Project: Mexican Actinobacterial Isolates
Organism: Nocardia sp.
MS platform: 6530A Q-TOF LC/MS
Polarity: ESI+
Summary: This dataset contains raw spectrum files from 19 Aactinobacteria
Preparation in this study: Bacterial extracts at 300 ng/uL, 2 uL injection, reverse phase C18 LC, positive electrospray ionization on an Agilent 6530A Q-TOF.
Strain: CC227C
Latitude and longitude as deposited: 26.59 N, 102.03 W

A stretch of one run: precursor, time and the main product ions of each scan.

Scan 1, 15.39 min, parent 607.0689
# Large, 20-100%
169.078 / 187.969 / 198.100 / 228.012 / 257.975 / 274.961 / 289.993 / 299.960 / 314.969 / 317.002 / 317.983 / 318.998 / 319.997 / 333.003 / 348.994 / 459.025 / 491.003 / 506.033 / 521.039 / 550.055
# Medium, 5-20%
238.987 / 270.969 / 292.023 / 300.078 / 301.988 / 330.993 / 343.002 / 562.042

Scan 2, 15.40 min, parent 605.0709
# Large, 20-100%
241.957 / 285.976 / 296.961 / 314.004 / 314.999 / 317.006 / 330.001 / 341.999 / 342.994 / 439.090 / 515.003
# Medium, 5-20%
101.018 / 155.006 / 199.145 / 268.974 / 270.936 / 288.004 / 297.978 / 304.958 / 330.991 / 336.015 / 434.027 / 437.072 / 498.997 / 503.013 / 542.063 / 547.056 / 560.039

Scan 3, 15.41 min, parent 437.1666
# Large, 20-100%
87.044 / 109.026 / 156.103 / 396.425
# Medium, 5-20%
99.042 / 404.403

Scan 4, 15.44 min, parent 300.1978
# Large, 20-100%
81.070 / 84.083 / 102.088 / 117.087 / 123.119 / 216.120 / 278.068
# Small, 0-5%
216.868

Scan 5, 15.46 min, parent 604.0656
# Large, 20-100%
314.002 / 317.006 / 342.000 / 547.067
# Medium, 5-20%
159.060 / 266.972 / 271.973 / 281.984 / 283.958 / 287.007 / 296.959 / 298.982 / 314.983 / 319.957 / 327.992 / 329.005 / 340.004 / 440.071 / 473.975 / 485.048 / 499.005 / 503.039 / 517.043 / 519.062 / 531.049
# Small, 0-5%
97.100 / 301.989 / 512.092

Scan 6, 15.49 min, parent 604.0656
# Large, 20-100%
75.044 / 271.985 / 314.004 / 317.004 / 341.999 / 453.990 / 547.057
# Medium, 5-20%
109.025 / 142.043 / 199.074 / 209.988 / 246.127 / 255.991 / 272.976 / 282.954 / 284.973 / 285.981 / 299.967 / 300.955 / 301.969 / 329.008 / 343.016 / 378.005 / 469.072 / 471.060 / 517.023 / 518.037 / 571.040

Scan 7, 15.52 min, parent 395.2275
# Large, 20-100%
83.087 / 129.085 / 139.072 / 201.109
# Medium, 5-20%
111.078 / 121.063 / 125.055 / 157.085 / 183.095 / 245.134

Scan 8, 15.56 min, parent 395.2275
# Large, 20-100%
99.040 / 201.111 / 202.115 / 241.997
# Medium, 5-20%
91.064 / 185.120 / 202.220 / 245.144 / 333.979
# Small, 0-5%
139.072

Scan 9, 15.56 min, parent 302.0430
# Large, 20-100%
61.011 / 138.901 / 187.950 / 208.015 / 210.077 / 216.028 / 220.022 / 242.041 / 243.050 / 244.057 / 258.058 / 261.060 / 268.973 / 270.000 / 273.993 / 276.083 / 287.027 / 294.966 / 296.960
# Medium, 5-20%
123.118 / 217.037 / 241.943 / 253.978 / 257.976 / 258.821 / 279.029 / 284.977 / 286.025

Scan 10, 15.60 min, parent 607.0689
# Large, 20-100%
244.004 / 244.953 / 256.008 / 289.991 / 300.966 / 316.996 / 320.002 / 344.994 / 450.177 / 506.028
# Medium, 5-20%
228.013 / 263.060 / 268.008 / 271.970 / 313.973 / 317.978 / 318.016 / 318.996 / 332.006 / 333.004 / 444.020 / 459.011 / 491.006 / 506.103 / 519.037 / 520.047 / 521.049 / 550.050

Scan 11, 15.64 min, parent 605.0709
# Large, 20-100%
313.998 / 329.996 / 343.002
# Medium, 5-20%
138.050 / 252.996 / 255.967 / 268.979 / 273.247 / 273.990 / 282.001 / 285.976 / 286.978 / 299.965 / 300.974 / 304.966 / 315.011 / 315.985 / 317.005 / 341.995 / 342.730 / 472.056 / 485.036 / 486.032 / 487.986 / 500.054 / 502.979 / 516.035 / 531.025

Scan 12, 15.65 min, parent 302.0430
# Large, 20-100%
185.067 / 189.048 / 197.993 / 210.078 / 221.031 / 225.086 / 226.048 / 228.078 / 244.055 / 248.040 / 258.065 / 287.022 / 288.977 / 294.964 / 296.967
# Medium, 5-20%
149.062 / 199.087 / 214.031 / 227.988 / 229.033 / 243.042 / 260.040 / 262.004 / 266.974 / 269.951 / 270.972 / 282.000 / 283.988

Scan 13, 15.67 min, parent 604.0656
# Large, 20-100%
314.001 / 317.003 / 341.996 / 503.030
# Medium, 5-20%
82.062 / 241.957 / 257.993 / 258.072 / 268.976 / 270.976 / 271.963 / 297.984 / 298.992 / 300.975 / 301.977 / 314.849 / 314.977 / 330.004 / 330.205 / 381.046 / 395.160 / 401.129 / 470.047 / 471.032 / 531.027 / 547.055
# Small, 0-5%
485.020 / 553.234

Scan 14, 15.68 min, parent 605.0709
# Large, 20-100%
268.991 / 269.969 / 296.966 / 317.011 / 329.992 / 341.996 / 342.997 / 456.021
# Medium, 5-20%
142.843 / 222.994 / 242.956 / 251.004 / 258.028 / 271.972 / 281.980 / 285.976 / 295.983 / 302.990 / 313.984 / 314.998 / 315.042 / 330.731 / 478.073 / 498.014 / 504.027 / 517.042 / 525.509 / 532.037

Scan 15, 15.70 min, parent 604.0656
# Large, 20-100%
235.979 / 283.966 / 296.972 / 313.999 / 316.016 / 330.002 / 341.997 / 532.003
# Medium, 5-20%
112.080 / 217.034 / 243.957 / 251.979 / 252.998 / 270.984 / 271.975 / 303.929 / 314.983 / 317.014 / 330.326 / 331.999 / 344.978 / 376.115 / 471.006 / 497.915 / 502.993 / 517.007 / 531.013 / 547.053

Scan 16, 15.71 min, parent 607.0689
# Large, 20-100%
256.006 / 273.960 / 274.005 / 274.960 / 296.958 / 297.965 / 306.950 / 313.971 / 316.997 / 317.982 / 319.997 / 329.994 / 332.996 / 460.034 / 520.022 / 560.062
# Medium, 5-20%
120.076 / 159.099 / 171.076 / 260.232 / 289.972 / 298.951 / 317.352 / 332.093 / 345.012 / 446.973 / 524.477 / 607.076

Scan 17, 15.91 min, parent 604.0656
# Large, 20-100%
299.991 / 314.000 / 317.002 / 329.988 / 342.000 / 547.052
# Medium, 5-20%
155.057 / 197.999 / 200.970 / 219.970 / 255.969 / 270.961 / 271.027 / 296.974 / 304.947 / 312.950 / 343.177 / 455.051 / 467.043 / 476.132 / 531.012
# Small, 0-5%
75.961 / 182.025 / 242.976 / 301.139 / 312.018 / 456.043 / 516.993

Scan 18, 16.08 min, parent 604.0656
# Large, 20-100%
314.001 / 316.997 / 341.991 / 499.002 / 503.032
# Medium, 5-20%
227.054 / 238.991 / 242.961 / 281.993 / 286.950 / 287.000 / 296.969 / 310.989 / 313.006 / 314.999 / 315.986 / 330.000 / 332.013 / 342.264 / 412.038 / 428.004 / 455.034 / 465.056 / 470.036 / 487.007 / 498.041 / 544.003 / 547.055

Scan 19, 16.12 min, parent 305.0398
# Large, 20-100%
127.041 / 174.026 / 201.037 / 244.055 / 268.986 / 276.077 / 277.078
# Medium, 5-20%
132.043 / 170.077 / 202.078 / 210.065 / 224.996 / 229.026 / 242.038 / 245.059 / 246.959 / 258.065 / 260.049 / 278.068 / 288.026 / 298.968 / 300.953 / 301.962
# Small, 0-5%
243.034 / 243.057 / 246.042

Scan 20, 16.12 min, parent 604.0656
# Large, 20-100%
137.064 / 166.083 / 242.969 / 257.997 / 270.951 / 313.999 / 317.010 / 330.966 / 341.996 / 437.323 / 441.013 / 473.045 / 499.060 / 503.041 / 518.036 / 547.066
# Medium, 5-20%
271.978 / 283.961 / 312.993 / 318.066 / 328.831 / 331.296 / 416.044 / 455.021 / 484.013 / 519.265 / 545.050 / 558.027

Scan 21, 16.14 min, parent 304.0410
# Large, 20-100%
244.057 / 258.071 / 276.078 / 298.969
# Medium, 5-20%
197.121 / 198.063 / 199.091 / 210.058 / 213.030 / 217.042 / 230.003 / 231.056 / 240.032 / 242.009 / 243.051 / 245.050 / 258.946 / 259.063 / 265.984 / 267.996 / 268.955 / 270.987 / 287.038 / 296.985 / 297.942 / 299.961
# Small, 0-5%
157.076 / 290.199

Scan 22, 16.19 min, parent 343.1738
# Large, 20-100%
104.987 / 343.177
# Medium, 5-20%
199.186
# Small, 0-5%
85.394

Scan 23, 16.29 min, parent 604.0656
# Large, 20-100%
156.076 / 281.985 / 299.963 / 313.999 / 317.002 / 342.000 / 499.047 / 547.054
# Medium, 5-20%
198.996 / 236.975 / 255.983 / 258.111 / 259.969 / 270.966 / 271.973 / 285.991 / 296.956 / 311.996 / 329.998 / 457.035 / 458.052 / 472.067 / 516.999 / 517.054
# Small, 0-5%
270.990 / 300.125 / 302.181 / 314.356

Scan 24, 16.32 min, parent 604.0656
# Large, 20-100%
314.002 / 316.995 / 342.000
# Medium, 5-20%
224.970 / 242.962 / 255.985 / 285.979 / 286.956 / 296.016 / 296.967 / 312.011 / 314.984 / 315.983 / 329.994 / 332.004 / 340.996 / 470.026 / 471.054 / 481.041 / 503.052 / 503.548 / 504.004 / 514.033 / 517.036 / 517.321 / 518.056 / 543.053 / 547.053

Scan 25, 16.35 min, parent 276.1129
# Large, 20-100%
170.082 / 188.042 / 210.068 / 212.082 / 215.050 / 216.033 / 231.060 / 242.042 / 243.047 / 244.054 / 258.068
# Medium, 5-20%
78.035 / 80.047 / 155.060 / 158.059 / 181.066 / 185.077 / 189.049 / 190.035 / 197.058 / 198.068 / 202.075 / 203.060 / 211.073 / 214.048 / 226.047
# Small, 0-5%
182.068 / 199.027

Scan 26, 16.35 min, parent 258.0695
# Large, 20-100%
143.055 / 210.061 / 212.083 / 215.048 / 216.036 / 231.055 / 242.036 / 243.042
# Medium, 5-20%
186.170 / 187.093 / 197.072 / 201.042 / 211.030 / 216.134 / 217.035 / 228.017 / 244.048 / 246.285
# Small, 0-5%
173.975 / 186.205 / 214.039 / 244.226

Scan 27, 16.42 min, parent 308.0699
# Large, 20-100%
170.081 / 175.085 / 185.072 / 189.006 / 215.050 / 216.035 / 231.059 / 275.045
# Medium, 5-20%
123.082 / 144.071 / 155.056 / 157.076 / 173.035 / 189.054 / 201.061 / 218.182 / 229.099
# Small, 0-5%
187.099 / 243.080 / 246.042

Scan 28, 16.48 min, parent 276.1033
# Large, 20-100%
210.066 / 212.082 / 215.050 / 216.031 / 231.062 / 242.038 / 243.047 / 244.049 / 258.068
# Medium, 5-20%
155.058 / 170.080 / 181.056 / 182.067 / 187.033 / 188.039 / 199.035 / 199.085 / 217.044 / 226.042
# Small, 0-5%
127.037 / 145.080 / 171.057 / 197.056 / 200.025 / 209.051

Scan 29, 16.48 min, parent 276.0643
# Large, 20-100%
182.071 / 210.068 / 212.081 / 216.035 / 226.042 / 231.059 / 242.038 / 243.044 / 244.054 / 258.070
# Medium, 5-20%
61.010 / 155.061 / 170.088 / 171.060 / 173.032 / 181.067 / 187.028 / 188.039 / 189.041 / 193.065 / 198.072 / 200.029 / 201.051 / 204.050 / 214.040 / 215.050 / 216.085 / 228.024

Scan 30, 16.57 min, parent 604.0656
# Large, 20-100%
267.016 / 314.008 / 314.978 / 316.998 / 341.999 / 483.054 / 503.020
# Medium, 5-20%
238.982 / 271.962 / 299.962 / 307.230 / 329.999 / 330.277 / 459.010 / 499.052 / 499.382 / 500.094 / 532.911
# Small, 0-5%
341.289
